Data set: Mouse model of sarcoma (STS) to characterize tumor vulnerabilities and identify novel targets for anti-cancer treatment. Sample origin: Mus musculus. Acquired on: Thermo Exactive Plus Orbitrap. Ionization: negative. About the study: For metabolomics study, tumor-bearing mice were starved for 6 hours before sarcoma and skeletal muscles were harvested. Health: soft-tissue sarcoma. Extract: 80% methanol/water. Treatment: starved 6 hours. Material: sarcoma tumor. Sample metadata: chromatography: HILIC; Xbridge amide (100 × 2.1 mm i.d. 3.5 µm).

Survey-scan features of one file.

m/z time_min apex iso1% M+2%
356.036 7.87 4.2e5 - -
203.067 7.87 3.5e5 - -
191.020 7.89 2.4e7 7 1
337.083 7.89 5.5e6 10 5
111.009 7.89 2.6e6 5 -
189.052 7.89 9.4e5 6 -
393.490 7.89 9.1e5 32 -
300.991 7.89 4.4e5 - -
505.988 7.91 3.5e6 11 3
263.475 7.91 2.8e6 24 -
312.464 7.91 6.8e5 26 -
287.161 7.91 4.3e5 19 -
587.980 7.91 3.8e5 27 -
264.473 7.91 3.6e5 - -
336.510 7.93 1.1e6 36 -
331.128 7.93 9.9e5 - -
222.135 7.93 9.0e5 12 -
145.062 7.95 1.4e8 0 1
127.051 7.95 1.5e7 6 1
402.165 7.95 1.2e7 14 2
242.080 7.95 9.0e6 7 1
128.035 7.95 8.3e6 5 -
146.065 7.95 8.1e6 1 1
354.073 7.95 5.8e6 8 2
243.039 7.95 3.1e6 6 2
516.125 7.95 1.6e6 15 4
125.036 7.95 1.4e6 5 -
394.231 7.95 8.8e5 - -
107.025 7.95 4.8e5 - -
387.165 7.95 4.7e5 14 -
291.131 7.95 3.9e5 - -
452.049 7.95 3.7e5 - -
109.041 7.95 3.6e5 - -
316.117 7.97 1.6e7 11 2
313.113 7.97 1.8e6 12 -
146.059 7.97 1.2e6 4 -
124.007 7.97 1.1e6 - -
265.021 7.97 8.5e5 6 -
227.065 7.97 6.7e5 5 -
318.096 7.97 4.6e5 10 -
361.138 7.99 9.4e5 10 -
167.044 7.99 5.3e5 3 -
397.115 7.99 4.5e5 28 -
104.035 8.01 3.6e6 3 -
471.151 8.01 3.8e5 - -
214.049 8.03 2.4e7 5 1
140.012 8.03 4.7e6 - -
131.046 8.03 3.6e6 5 1
312.026 8.03 5.2e5 6 -
237.989 8.03 3.9e5 - -
272.065 8.05 9.8e5 7 -
113.036 8.05 7.6e5 4 -
387.118 8.05 4.9e5 17 -
131.082 8.07 1.5e7 0 -
174.088 8.07 8.6e6 7 1
425.081 8.07 1.3e6 15 -
132.086 8.07 7.8e5 8 -
218.140 8.07 4.4e5 13 -
255.075 8.09 5.1e5 12 -
179.056 8.19 8.4e7 7 1
239.077 8.19 2.9e7 9 2
161.046 8.19 7.5e6 7 1
154.062 8.19 6.0e6 7 -
277.033 8.19 3.5e6 7 2
171.006 8.19 2.7e6 - -
124.007 8.19 1.8e6 2 5
359.120 8.19 1.8e6 15 -
125.024 8.19 1.1e6 6 -
261.059 8.19 9.2e5 9 -
216.099 8.19 7.0e5 6 -
141.019 8.19 5.4e5 7 -
184.985 8.19 5.4e5 5 -
225.062 8.19 4.9e5 6 -
201.038 8.19 4.7e5 5 -
299.015 8.19 3.9e5 9 -
367.105 8.19 3.9e5 14 -
159.030 8.19 3.9e5 6 -
268.086 8.25 2.2e6 9 5
168.043 8.25 1.9e6 5 -
242.080 8.25 1.8e6 9 1
307.115 8.25 4.8e5 11 -
451.206 8.36 1.1e6 19 -
247.081 8.36 7.8e5 11 -
225.099 8.38 7.3e7 9 -
226.097 8.38 1.0e6 - -
323.076 8.38 6.8e5 7 -
181.110 8.38 5.2e5 9 -
307.103 8.38 4.4e5 13 -
110.072 8.38 3.8e5 - -
465.222 8.40 2.6e6 22 3
487.203 8.40 6.7e5 24 -
239.115 8.42 2.1e8 11 1
479.237 8.42 1.7e7 21 3
337.092 8.42 4.1e6 10 1
168.078 8.42 3.2e6 7 -
240.112 8.42 2.9e6 - -
501.219 8.42 1.7e6 20 4
321.118 8.42 1.7e6 13 -
195.125 8.42 1.1e6 9 -
166.099 8.42 6.0e5 11 -
261.097 8.44 6.9e5 12 -
743.287 8.44 6.3e5 36 -
274.177 8.44 6.1e5 15 -
232.071 8.44 5.5e5 12 -
359.074 8.44 5.2e5 10 -
503.161 8.46 6.7e5 23 4
563.184 8.46 4.4e5 22 11
203.104 8.54 1.3e6 8 -
665.217 8.68 6.9e5 25 7
124.007 8.78 4.5e5 - -
174.992 8.85 5.3e5 5 -
236.861 8.90 7.9e5 - -
192.958 8.90 4.7e5 - -
278.929 8.90 3.8e5 - -
334.838 8.90 3.6e5 - -
350.870 8.92 7.5e5 - -
252.892 8.92 6.8e5 - -
194.947 8.92 5.1e5 - -
114.980 8.94 1.3e6 - -
330.880 8.94 6.3e5 - -
310.934 8.96 4.3e6 7 23
452.902 8.96 6.1e5 - -
428.857 8.96 4.6e5 - -
644.803 8.96 4.2e5 - -
742.780 8.96 3.7e5 20 -
408.912 8.97 6.7e6 10 29
506.888 8.97 4.1e6 13 40
588.835 8.97 2.7e6 13 43
604.866 8.97 1.3e6 - -
550.877 8.97 7.5e5 15 -
606.863 8.99 8.4e5 16 29
434.948 8.99 8.1e5 12 22
338.930 8.99 7.2e5 8 28
552.895 8.99 6.3e5 18 7
650.876 8.99 6.2e5 23 12
436.907 8.99 6.1e5 11 28
748.855 8.99 5.1e5 21 10
532.925 8.99 4.5e5 15 39
534.883 8.99 3.9e5 15 32
886.767 8.99 3.6e5 21 -
788.792 8.99 3.6e5 14 -
156.991 9.01 1.3e8 5 7
352.945 9.01 3.5e7 10 22
450.922 9.01 2.7e7 12 28
254.968 9.01 1.5e7 7 14
548.898 9.01 1.3e7 14 37
646.878 9.01 8.1e6 16 42
744.856 9.01 3.8e6 18 48
686.815 9.01 3.3e6 22 53
784.792 9.01 2.4e6 25 57
842.836 9.01 1.9e6 21 57
882.770 9.01 1.7e6 29 66
142.975 9.01 1.3e6 5 9
980.748 9.01 1.1e6 36 90
940.813 9.01 8.5e5 30 70
454.919 9.01 8.4e5 11 -
356.940 9.01 5.1e5 12 -
690.814 9.01 3.6e5 18 -
736.802 9.01 3.5e5 57 -
112.052 9.09 3.7e5 - -
490.857 9.15 1.9e6 10 35
158.970 9.15 1.4e6 - -
294.903 9.17 3.4e6 6 22
392.880 9.17 3.1e6 8 29
114.980 9.17 1.2e6 3 7
212.957 9.17 8.4e5 5 14
448.847 9.17 5.4e5 9 37
350.870 9.19 7.6e5 7 30
252.892 9.21 6.7e5 3 22
236.861 9.21 5.8e5 - -
192.958 9.21 4.4e5 - -
154.062 9.23 1.5e6 6 -
278.929 9.25 1.6e6 6 13
376.906 9.25 7.9e5 7 22
392.938 9.25 7.5e5 10 20
294.961 9.25 6.8e5 - -
236.918 9.25 4.1e5 - -
334.896 9.25 3.5e5 - -
262.955 9.27 2.2e6 5 7
238.994 9.27 1.7e6 7 7
336.971 9.27 1.1e6 9 14
376.964 9.27 1.1e6 - -
360.933 9.27 1.1e6 - -
442.935 9.27 6.7e5 - -
196.983 9.27 5.6e5 - -
220.945 9.27 5.2e5 - -
474.941 9.27 4.0e5 - -
318.922 9.27 3.9e5 - -
540.912 9.27 3.6e5 - -
320.997 9.29 4.3e6 9 7
360.990 9.29 2.6e6 9 8
344.959 9.29 1.7e6 9 -
418.974 9.29 1.2e6 11 14
278.987 9.29 1.1e6 7 6
500.977 9.29 8.2e5 19 -
458.967 9.29 6.7e5 - -
524.938 9.29 6.1e5 - -
606.942 9.29 5.0e5 19 13
384.951 9.29 4.9e5 - -
302.948 9.29 4.6e5 - -
403.000 9.31 4.3e6 11 7
442.993 9.31 1.5e6 13 11
426.962 9.31 1.4e6 11 7
508.964 9.31 1.1e6 12 7
141.011 9.31 9.3e5 - -
582.981 9.31 5.7e5 15 -
466.954 9.31 4.3e5 9 28
664.985 9.31 4.1e5 - -
485.003 9.33 2.6e6 13 7
567.007 9.33 1.8e6 17 9
590.968 9.33 1.0e6 16 8
672.972 9.33 7.7e5 20 11
524.995 9.33 7.1e5 16 24
282.958 9.33 6.5e5 - -
548.956 9.33 4.3e5 - -
630.962 9.33 4.2e5 24 29
141.017 9.35 1.5e8 5 1
305.023 9.35 3.2e7 9 2
387.026 9.35 2.2e7 11 2
223.020 9.35 2.1e7 7 2
469.029 9.35 1.0e7 14 4
345.016 9.35 9.2e6 9 6
551.031 9.35 5.0e6 16 4
263.012 9.35 4.9e6 6 2
410.988 9.35 4.6e6 10 2
427.019 9.35 4.2e6 12 6
181.009 9.35 4.1e6 - -
492.990 9.35 2.8e6 13 3
574.994 9.35 2.5e6 14 3
633.038 9.35 2.4e6 17 4
509.021 9.35 2.1e6 11 13
127.001 9.35 1.8e6 - -
656.999 9.35 1.6e6 16 -
649.011 9.35 1.2e6 15 9
715.042 9.35 1.1e6 24 6
739.003 9.35 8.7e5 21 4
291.008 9.35 8.1e5 10 -
731.015 9.35 7.2e5 18 10
754.979 9.35 5.7e5 16 10
696.992 9.35 5.0e5 29 19
821.007 9.35 4.8e5 23 -
455.014 9.35 4.3e5 12 -
797.046 9.35 4.3e5 17 -
591.025 9.35 4.1e5 16 41
712.966 9.35 3.9e5 31 22
532.983 9.37 9.4e5 14 12
614.988 9.37 7.8e5 27 -
373.011 9.37 7.6e5 10 -
364.961 9.37 5.0e5 - -
680.962 9.37 4.6e5 25 -
141.011 9.39 1.1e6 - -
450.980 9.39 9.8e5 13 14
141.021 9.39 6.5e5 - -
598.955 9.39 3.8e5 20 -
328.985 9.41 3.9e6 9 3
246.981 9.44 5.0e6 6 2
368.977 9.44 1.2e6 8 10
286.974 9.46 1.4e6 6 9
204.971 9.48 1.4e6 4 4
178.973 9.48 5.4e5 - -
270.942 9.48 4.4e5 5 -
154.062 9.53 1.5e6 7 -
176.984 9.53 7.4e5 3 5
220.945 9.53 3.7e5 4 8
188.939 9.55 3.5e5 - -
134.047 9.76 6.8e5 - -
159.114 10.57 4.4e5 8 -
227.101 10.61 3.6e5 9 -
145.098 10.64 1.7e7 7 -
131.083 10.70 1.8e6 6 -
173.104 10.72 4.6e6 7 -
